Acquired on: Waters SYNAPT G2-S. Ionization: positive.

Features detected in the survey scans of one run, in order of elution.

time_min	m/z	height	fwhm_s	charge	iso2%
12.83	284.354	1.7e4	14	-	-
12.83	435.386	7.8e2	3	1	-
12.83	605.616	6.4e2	10	-	-
12.84	909.708	6.9e2	7	-	-
12.84	618.629	6.1e2	5	-	-
12.84	452.411	6.7e2	6	-	-
12.87	427.324	6.2e2	9	-	-
12.88	793.671	6.1e2	4	1	-
12.92	767.665	7.0e2	4	-	-
12.92	502.391	6.2e2	4	-	-
12.94	540.461	1.0e3	5	-	-
12.94	929.731	8.0e2	14	-	-
12.94	606.564	7.5e2	8	-	-
12.94	909.707	7.4e2	6	1	100
12.94	502.684	5.9e2	6	-	-
12.94	496.436	6.9e2	11	-	-
12.95	925.684	6.8e2	1	-	-
12.95	605.560	1.6e3	9	-	-
12.95	603.547	5.9e2	3	-	-
12.96	614.497	5.7e2	1	1	-
12.96	590.437	5.7e2	8	-	-
12.96	522.611	6.4e2	15	-	-
12.97	929.720	8.9e2	3	-	-
12.97	546.414	6.7e2	2	-	-
12.97	631.575	6.6e2	3	1	-
12.98	369.372	7.0e2	1	-	-
12.98	925.694	6.3e2	1	-	-
12.99	584.485	6.4e2	7	-	-
12.99	767.664	6.7e2	2	-	-
12.99	597.346	6.2e2	6	-	-
13.00	790.560	7.1e2	2	-	-
13.01	928.694	7.3e2	2	-	-
13.01	229.109	9.7e2	5	1	-
13.01	597.341	5.9e2	6	-	-
13.02	929.728	8.3e2	6	-	-
13.02	912.726	6.3e2	8	-	-
13.02	767.654	8.2e2	4	1	-
13.02	943.711	6.2e2	6	-	-
13.02	688.527	6.2e2	5	1	-
13.05	290.108	5.8e2	2	-	-
13.05	400.397	6.4e2	1	-	-
13.05	909.702	6.1e2	5	-	-
13.06	910.705	5.7e2	1	-	-
13.06	600.479	8.6e2	2	-	-
13.07	928.694	8.1e2	3	-	-
13.07	441.338	5.8e2	2	-	-
13.08	403.340	9.4e2	5	-	-
13.08	579.330	8.3e2	3	-	-
13.09	909.711	8.7e2	9	-	-
13.11	611.359	2.3e3	6	1	-
13.11	909.700	7.3e2	2	-	-
13.12	556.454	9.2e2	8	-	-
13.12	927.717	9.9e2	1	1	-
13.12	954.729	6.3e2	3	1	-
13.13	512.430	8.1e2	9	-	-
13.13	929.738	7.0e2	5	-	-
13.14	925.697	6.3e2	3	-	-
13.17	360.383	1.3e3	10	-	-
13.17	767.660	9.4e2	17	-	-
13.18	911.730	9.9e2	1	-	-
13.18	630.626	1.3e3	8	-	-
13.18	251.070	1.2e3	7	-	-
13.18	468.405	8.9e2	7	-	-
13.20	929.725	8.3e2	5	-	-
13.20	793.678	6.1e2	2	-	-
13.20	393.320	5.7e2	2	-	-
13.20	911.722	1.1e3	12	-	-
13.20	473.415	7.9e2	11	-	-
13.21	941.698	5.6e2	6	1	94
13.22	927.710	6.9e2	16	-	-
13.22	766.657	1.6e3	8	-	-
13.22	927.692	6.5e2	5	-	-
13.22	363.331	1.5e3	6	-	-
13.22	930.736	5.6e2	13	-	-
13.23	407.355	9.4e2	8	1	-
13.23	606.565	8.3e2	4	-	-
13.23	912.728	6.3e2	13	-	-
13.23	297.262	6.0e2	5	-	-
13.23	631.576	6.4e2	12	1	-
13.23	928.689	5.6e2	3	-	-
13.25	631.629	7.3e2	6	-	-
13.25	771.601	5.7e2	2	-	-
13.27	341.287	6.5e2	6	-	-
13.27	473.415	8.7e2	4	-	-
13.28	929.723	9.6e2	2	-	-
13.29	493.404	6.9e2	4	-	-
13.29	766.655	1.6e3	5	-	-
13.30	593.349	1.7e3	6	1	-
13.30	928.693	7.2e2	2	-	-
13.31	929.705	8.2e2	2	-	-
13.31	407.357	7.5e2	4	-	-
13.31	1131.774	7.1e2	6	-	-
13.33	402.376	5.6e2	7	-	-
13.33	955.731	6.3e2	2	-	-
13.34	384.355	6.8e2	3	-	-
13.34	943.716	5.5e2	2	-	-
13.35	928.704	1.3e3	4	-	-
13.35	522.611	9.1e2	7	-	-
13.35	797.628	7.4e2	2	-	-
13.36	493.404	6.0e2	4	-	-
13.36	909.709	9.8e2	7	-	-
13.36	605.619	8.1e2	3	-	-
13.36	467.389	6.5e2	6	-	-
13.37	280.119	8.4e2	5	-	-
13.37	955.722	6.1e2	9	-	-
13.37	929.726	1.3e3	5	-	-
13.37	449.397	6.3e2	3	-	-
13.37	790.583	6.0e2	4	-	-
13.37	537.347	1.1e3	7	1	-
13.37	928.710	9.8e2	5	-	-
13.37	385.310	8.7e2	9	1	-
13.38	941.694	5.8e2	8	-	-
13.39	332.353	1.3e3	11	-	-
13.39	911.715	9.4e2	5	-	-
13.42	400.397	5.9e2	8	-	-
13.44	925.697	8.5e2	2	-	-
13.44	793.675	6.6e2	9	-	-
13.45	746.559	6.2e2	2	-	-
13.45	441.315	5.8e2	5	-	-
13.46	783.655	8.6e2	6	-	-
13.46	614.496	6.4e2	2	-	-
13.46	369.374	6.0e2	6	-	-
13.46	658.512	5.7e2	5	-	-
13.46	631.631	6.5e2	2	-	-
13.46	603.543	6.3e2	1	-	-
13.47	912.722	6.3e2	4	-	-
13.48	927.709	1.2e3	2	-	-
13.48	614.489	7.2e2	2	-	-
13.48	780.670	6.2e2	12	-	-
13.48	787.583	5.7e2	2	1	-
13.49	941.695	6.1e2	4	-	-
13.49	943.705	5.9e2	6	-	-
13.49	229.110	7.8e2	7	-	-
13.51	929.718	1.1e3	3	-	-
13.51	911.716	1.0e3	3	-	-
13.51	761.923	5.9e2	4	-	-
13.51	360.384	3.3e3	8	-	-
13.52	1131.766	6.2e2	14	-	-
13.52	731.445	6.8e2	1	2	-
13.52	615.500	6.6e2	14	-	-
13.52	658.517	6.5e2	14	1	-
13.53	606.564	9.3e2	14	1	-
13.53	512.431	6.9e2	8	-	-
13.53	783.650	6.4e2	3	-	-
13.53	361.387	9.1e2	11	-	-
13.53	955.720	8.1e2	2	-	-
13.53	493.403	7.2e2	7	-	-
13.54	614.495	9.8e2	6	-	-
13.54	927.726	6.1e2	3	-	-
13.57	782.650	1.6e3	33	-	-
13.58	928.709	1.6e3	5	-	-
13.58	925.691	8.0e2	6	-	-
13.58	369.372	7.4e2	4	-	-
13.59	473.415	1.1e3	13	-	-
13.59	526.445	7.8e2	3	-	-
13.59	575.516	8.9e2	3	-	-
13.59	943.709	6.5e2	3	-	-
13.59	797.633	5.9e2	1	-	-
13.60	407.356	6.7e2	5	-	-
13.60	702.546	5.9e2	5	1	-
13.61	927.712	9.5e2	5	-	-
13.61	928.701	1.5e3	17	-	-
13.61	909.710	9.0e2	7	-	-
13.61	615.505	7.4e2	5	-	-
13.61	179.094	6.7e2	11	-	-
13.63	162.087	1.5e3	8	-	-
13.63	593.349	8.8e2	7	-	-
13.63	925.699	6.4e2	3	-	-
13.63	790.555	5.6e2	8	-	-
13.63	133.088	3.2e3	13	1	-
13.63	468.405	6.4e2	9	-	-
13.64	161.083	1.1e4	29	-	-
13.64	793.674	8.7e2	11	1	-
13.67	369.374	7.8e2	7	-	-
13.67	955.725	7.0e2	3	-	-
13.67	301.308	5.8e2	8	-	-
13.68	782.652	1.3e3	9	-	-
13.68	911.720	1.2e3	8	-	-
13.68	943.712	6.8e2	1	-	-
13.69	929.731	1.2e3	14	-	-
13.69	925.691	8.3e2	2	-	-
13.69	780.671	6.5e2	6	-	-
13.70	783.653	8.7e2	2	1	-
13.70	385.309	6.8e2	6	-	-
13.70	611.356	6.0e2	3	-	-
13.70	930.735	7.7e2	1	-	-
13.70	618.628	7.1e2	4	-	-
13.70	482.420	5.6e2	13	-	-
13.72	730.936	9.6e2	7	-	-
13.72	658.517	8.6e2	12	-	-
13.74	355.304	5.8e2	8	-	-
13.74	910.712	6.5e2	7	-	-
13.74	928.695	1.4e3	2	-	-
13.74	537.346	8.3e2	4	-	-
13.75	625.374	1.5e3	9	-	-
13.75	606.566	8.2e2	2	-	-
13.75	493.404	7.3e2	8	-	-
13.75	311.278	6.8e2	3	-	-
13.75	578.534	6.1e2	5	-	-
13.75	430.407	1.0e3	6	-	-
